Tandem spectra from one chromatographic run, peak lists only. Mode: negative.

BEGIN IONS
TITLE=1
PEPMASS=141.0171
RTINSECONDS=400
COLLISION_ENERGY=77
59.014 100
END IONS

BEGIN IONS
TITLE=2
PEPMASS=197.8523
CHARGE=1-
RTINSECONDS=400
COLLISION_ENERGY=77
45.994 4
61.988 100
92.111 3
197.853 4
END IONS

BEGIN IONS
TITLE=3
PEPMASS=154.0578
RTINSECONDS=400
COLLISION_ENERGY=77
48.000 100
49.277 2
57.788 2
63.365 3
83.412 3
83.716 3
105.051 3
144.806 2
154.058 4
END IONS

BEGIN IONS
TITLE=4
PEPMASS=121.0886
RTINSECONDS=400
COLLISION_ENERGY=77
51.382 2
52.145 2
56.431 3
60.555 3
70.883 2
121.089 100
END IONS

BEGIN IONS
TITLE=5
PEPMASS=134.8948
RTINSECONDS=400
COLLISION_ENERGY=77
58.049 3
99.926 13
119.035 4
134.895 100
END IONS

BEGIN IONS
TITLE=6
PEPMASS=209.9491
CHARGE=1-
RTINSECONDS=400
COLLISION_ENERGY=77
47.366 8
47.894 8
56.569 7
61.988 100
87.709 7
173.441 7
209.949 17
END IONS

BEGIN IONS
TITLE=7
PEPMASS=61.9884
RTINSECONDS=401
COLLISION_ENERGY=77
45.994 7
61.988 100
END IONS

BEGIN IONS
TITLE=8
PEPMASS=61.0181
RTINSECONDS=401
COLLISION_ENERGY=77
61.018 100
END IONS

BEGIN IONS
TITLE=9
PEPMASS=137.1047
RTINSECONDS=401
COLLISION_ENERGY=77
61.016 1
84.957 2
99.925 2
137.105 100
END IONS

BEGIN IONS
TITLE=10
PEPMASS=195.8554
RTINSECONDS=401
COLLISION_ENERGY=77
45.994 4
47.795 3
50.688 3
61.988 100
63.317 3
69.079 3
END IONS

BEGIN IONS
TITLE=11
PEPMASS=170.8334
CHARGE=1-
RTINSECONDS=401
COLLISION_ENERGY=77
121.545 1
170.834 100
END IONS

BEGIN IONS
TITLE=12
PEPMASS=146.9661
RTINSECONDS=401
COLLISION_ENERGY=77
45.994 4
61.988 100
END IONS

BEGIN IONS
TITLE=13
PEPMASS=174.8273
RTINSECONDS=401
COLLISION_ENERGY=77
40.261 6
48.636 6
51.191 5
137.817 6
174.829 100
END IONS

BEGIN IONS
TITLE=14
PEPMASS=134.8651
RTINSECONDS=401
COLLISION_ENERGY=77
57.906 3
67.943 3
99.926 11
134.866 100
END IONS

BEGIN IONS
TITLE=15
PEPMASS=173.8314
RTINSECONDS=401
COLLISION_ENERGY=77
81.544 36
107.652 46
141.355 34
163.536 36
166.426 33
173.833 100
END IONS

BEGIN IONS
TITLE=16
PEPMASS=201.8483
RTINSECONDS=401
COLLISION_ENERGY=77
59.014 94
61.988 100
108.056 10
112.947 12
END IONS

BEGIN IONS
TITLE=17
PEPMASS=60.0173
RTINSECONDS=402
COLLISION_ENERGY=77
60.017 100
END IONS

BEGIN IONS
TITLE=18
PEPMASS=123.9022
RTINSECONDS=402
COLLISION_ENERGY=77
54.074 8
72.101 7
120.083 8
123.902 100
END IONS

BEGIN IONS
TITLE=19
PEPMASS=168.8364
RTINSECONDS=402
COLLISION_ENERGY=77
69.015 3
115.540 3
140.394 2
168.837 100
END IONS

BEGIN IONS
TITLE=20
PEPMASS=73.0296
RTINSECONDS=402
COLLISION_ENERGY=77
73.030 100
END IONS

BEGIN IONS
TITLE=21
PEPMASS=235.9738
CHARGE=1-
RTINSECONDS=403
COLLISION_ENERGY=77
51.014 15
59.014 100
118.858 18
154.849 16
END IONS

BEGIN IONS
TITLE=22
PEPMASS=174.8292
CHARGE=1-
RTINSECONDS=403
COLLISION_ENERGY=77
41.959 6
46.914 7
57.024 8
174.829 100
END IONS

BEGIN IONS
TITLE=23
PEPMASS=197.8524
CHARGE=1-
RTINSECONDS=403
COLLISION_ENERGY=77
46.346 4
61.988 100
94.074 4
END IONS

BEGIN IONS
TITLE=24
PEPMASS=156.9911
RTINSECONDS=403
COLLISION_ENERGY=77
48.615 5
49.578 6
59.014 100
73.894 6
END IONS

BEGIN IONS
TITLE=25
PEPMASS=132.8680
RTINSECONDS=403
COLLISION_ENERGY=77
47.413 3
48.793 3
53.360 2
56.131 2
56.697 3
60.892 3
89.662 3
116.632 3
132.868 100
END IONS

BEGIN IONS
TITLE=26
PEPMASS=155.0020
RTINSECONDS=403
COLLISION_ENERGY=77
40.414 100
107.022 100
111.716 93
END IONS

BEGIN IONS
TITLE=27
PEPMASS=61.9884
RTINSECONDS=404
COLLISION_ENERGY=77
45.994 6
61.988 100
END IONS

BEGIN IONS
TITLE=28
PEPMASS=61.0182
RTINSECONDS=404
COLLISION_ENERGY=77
61.018 100
END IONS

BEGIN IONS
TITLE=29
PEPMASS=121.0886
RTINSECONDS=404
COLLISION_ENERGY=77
51.064 1
51.964 1
121.089 100
END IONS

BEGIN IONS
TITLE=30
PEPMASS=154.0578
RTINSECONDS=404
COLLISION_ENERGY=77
48.000 100
49.849 3
52.379 3
55.201 3
55.278 3
76.472 3
86.036 3
112.275 3
150.449 3
END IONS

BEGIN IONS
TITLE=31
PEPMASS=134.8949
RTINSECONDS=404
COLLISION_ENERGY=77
49.033 3
99.926 16
134.895 100
END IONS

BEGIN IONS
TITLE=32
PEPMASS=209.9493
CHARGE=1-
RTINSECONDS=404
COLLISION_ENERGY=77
61.988 100
111.094 7
175.214 7
209.950 18
END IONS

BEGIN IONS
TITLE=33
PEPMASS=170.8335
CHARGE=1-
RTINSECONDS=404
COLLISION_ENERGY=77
42.613 2
44.321 2
45.458 2
107.654 2
147.718 2
170.834 100
END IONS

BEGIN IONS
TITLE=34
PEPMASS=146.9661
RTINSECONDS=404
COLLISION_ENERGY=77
45.994 5
61.988 100
END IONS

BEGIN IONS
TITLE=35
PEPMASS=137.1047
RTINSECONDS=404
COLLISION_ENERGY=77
50.922 3
93.046 3
137.105 100
END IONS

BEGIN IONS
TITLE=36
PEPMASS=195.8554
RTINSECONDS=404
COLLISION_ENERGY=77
51.329 5
59.773 4
61.988 100
176.084 5
END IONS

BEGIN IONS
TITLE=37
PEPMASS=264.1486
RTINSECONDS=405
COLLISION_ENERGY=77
67.059 96
70.442 97
115.250 99
119.257 97
121.111 100
END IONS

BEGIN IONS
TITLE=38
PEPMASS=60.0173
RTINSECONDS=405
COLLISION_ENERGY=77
60.017 100
END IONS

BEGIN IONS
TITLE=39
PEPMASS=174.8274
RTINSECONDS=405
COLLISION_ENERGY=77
45.394 8
47.732 8
57.963 8
72.083 9
86.193 8
111.212 8
150.291 10
174.829 100
END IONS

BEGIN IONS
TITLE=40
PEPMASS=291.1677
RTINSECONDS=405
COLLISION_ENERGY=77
70.776 89
96.791 87
147.742 96
179.153 100
END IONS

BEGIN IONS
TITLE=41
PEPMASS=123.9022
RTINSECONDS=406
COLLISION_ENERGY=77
64.589 8
71.818 8
76.010 9
81.275 8
91.729 8
94.816 8
108.591 10
123.902 100
END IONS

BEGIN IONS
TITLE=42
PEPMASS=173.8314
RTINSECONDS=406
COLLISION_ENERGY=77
45.899 64
62.016 62
159.835 64
173.832 100
END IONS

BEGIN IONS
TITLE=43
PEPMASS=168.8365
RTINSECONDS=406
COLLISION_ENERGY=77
43.475 3
62.296 2
94.045 4
151.415 3
168.837 100
END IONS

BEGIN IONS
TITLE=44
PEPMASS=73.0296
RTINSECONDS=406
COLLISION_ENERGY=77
66.556 4
73.030 100
END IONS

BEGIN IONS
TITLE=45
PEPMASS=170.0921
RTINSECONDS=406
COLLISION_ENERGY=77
72.009 60
91.389 21
107.695 26
110.654 22
111.617 22
115.319 21
132.588 20
153.065 100
170.093 62
END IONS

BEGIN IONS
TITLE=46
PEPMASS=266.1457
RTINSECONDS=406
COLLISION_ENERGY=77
57.167 100
63.416 90
65.148 96
END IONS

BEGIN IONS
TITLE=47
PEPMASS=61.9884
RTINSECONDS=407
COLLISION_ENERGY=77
45.994 7
61.988 100
END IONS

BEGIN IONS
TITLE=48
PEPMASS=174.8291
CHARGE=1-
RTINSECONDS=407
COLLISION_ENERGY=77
42.237 8
53.249 8
57.529 7
111.417 11
142.707 8
152.294 7
174.829 100
END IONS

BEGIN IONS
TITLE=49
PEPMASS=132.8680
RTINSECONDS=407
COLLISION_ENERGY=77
57.584 3
76.454 3
81.340 3
90.486 2
132.868 100
END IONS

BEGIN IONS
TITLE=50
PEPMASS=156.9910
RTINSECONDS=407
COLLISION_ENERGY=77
59.014 100
66.918 8
112.063 6
148.135 6
END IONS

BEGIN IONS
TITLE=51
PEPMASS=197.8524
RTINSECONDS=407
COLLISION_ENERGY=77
46.928 5
61.988 100
116.072 8
194.795 5
END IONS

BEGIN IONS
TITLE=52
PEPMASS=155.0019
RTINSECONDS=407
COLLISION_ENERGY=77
44.293 89
75.084 90
82.903 85
91.582 81
147.250 100
END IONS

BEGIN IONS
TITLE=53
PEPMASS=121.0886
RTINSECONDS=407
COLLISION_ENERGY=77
121.030 2
121.059 1
121.065 1
121.089 100
END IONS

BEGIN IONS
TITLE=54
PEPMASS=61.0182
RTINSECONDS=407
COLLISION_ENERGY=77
61.018 100
END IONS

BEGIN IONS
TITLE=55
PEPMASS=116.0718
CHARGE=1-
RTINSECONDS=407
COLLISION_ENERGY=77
85.035 1
116.072 100
END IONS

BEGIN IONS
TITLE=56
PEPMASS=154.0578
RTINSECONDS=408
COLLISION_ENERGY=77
48.000 100
75.390 3
144.151 3
END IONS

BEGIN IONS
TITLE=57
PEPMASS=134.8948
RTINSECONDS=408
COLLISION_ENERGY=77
45.262 2
49.583 2
94.251 2
99.926 16
124.596 2
134.895 100
END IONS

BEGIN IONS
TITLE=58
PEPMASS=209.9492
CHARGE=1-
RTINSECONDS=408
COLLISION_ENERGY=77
59.162 6
61.988 100
124.193 6
150.802 6
151.511 5
209.950 11
END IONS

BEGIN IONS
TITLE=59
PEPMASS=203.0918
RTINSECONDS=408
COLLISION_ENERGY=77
59.014 53
68.017 10
81.016 9
121.089 100
END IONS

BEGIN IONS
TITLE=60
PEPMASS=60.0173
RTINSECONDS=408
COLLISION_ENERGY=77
60.017 100
END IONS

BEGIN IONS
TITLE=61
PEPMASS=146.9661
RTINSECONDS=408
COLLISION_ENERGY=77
45.993 6
61.988 100
END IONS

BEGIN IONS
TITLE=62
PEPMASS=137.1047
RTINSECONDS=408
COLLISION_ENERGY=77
86.016 3
89.095 3
99.926 6
137.105 100
END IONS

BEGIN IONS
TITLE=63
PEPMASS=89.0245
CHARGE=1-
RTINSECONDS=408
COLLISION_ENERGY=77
43.019 34
89.025 100
END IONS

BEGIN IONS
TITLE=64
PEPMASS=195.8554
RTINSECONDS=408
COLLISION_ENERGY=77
47.025 5
61.989 100
131.948 6
177.895 8
END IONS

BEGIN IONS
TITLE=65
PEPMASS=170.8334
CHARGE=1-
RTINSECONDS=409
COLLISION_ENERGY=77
41.056 2
55.895 2
170.834 100
END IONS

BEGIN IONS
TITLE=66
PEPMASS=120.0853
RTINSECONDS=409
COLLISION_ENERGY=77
43.483 5
61.988 52
84.773 5
85.544 6
120.085 100
END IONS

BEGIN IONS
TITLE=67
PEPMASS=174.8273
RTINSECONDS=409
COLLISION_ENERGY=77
42.304 7
44.877 7
87.345 9
91.384 9
149.101 8
174.829 100
END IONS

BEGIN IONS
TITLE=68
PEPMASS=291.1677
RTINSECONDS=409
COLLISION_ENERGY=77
57.291 98
58.624 83
95.205 100
109.330 96
116.896 96
197.414 97
213.760 98
END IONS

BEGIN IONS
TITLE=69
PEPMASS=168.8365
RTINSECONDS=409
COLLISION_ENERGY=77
41.903 4
46.276 3
168.837 100
END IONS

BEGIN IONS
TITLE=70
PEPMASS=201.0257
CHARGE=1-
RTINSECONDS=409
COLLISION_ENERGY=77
59.014 100
81.104 3
157.036 5
201.026 7
END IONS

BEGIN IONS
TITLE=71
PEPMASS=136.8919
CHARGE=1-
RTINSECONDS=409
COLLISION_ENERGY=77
55.961 4
99.926 14
136.892 100
END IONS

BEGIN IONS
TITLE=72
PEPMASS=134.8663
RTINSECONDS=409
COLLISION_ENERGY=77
99.926 22
134.866 100
END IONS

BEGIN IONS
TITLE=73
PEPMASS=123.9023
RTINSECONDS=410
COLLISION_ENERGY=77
41.970 9
42.604 10
45.425 10
74.431 8
90.507 8
92.522 11
123.902 100
END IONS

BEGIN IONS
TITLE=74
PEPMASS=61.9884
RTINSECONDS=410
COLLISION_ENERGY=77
45.994 7
61.988 100
END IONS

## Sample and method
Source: Escherichia coli
Mass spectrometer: Thermo Orbitrap Exploris 240
Dose: 4x MIC
Time: 0 h
Strain: clinical isolate
Material: bacterial cell pellet
Data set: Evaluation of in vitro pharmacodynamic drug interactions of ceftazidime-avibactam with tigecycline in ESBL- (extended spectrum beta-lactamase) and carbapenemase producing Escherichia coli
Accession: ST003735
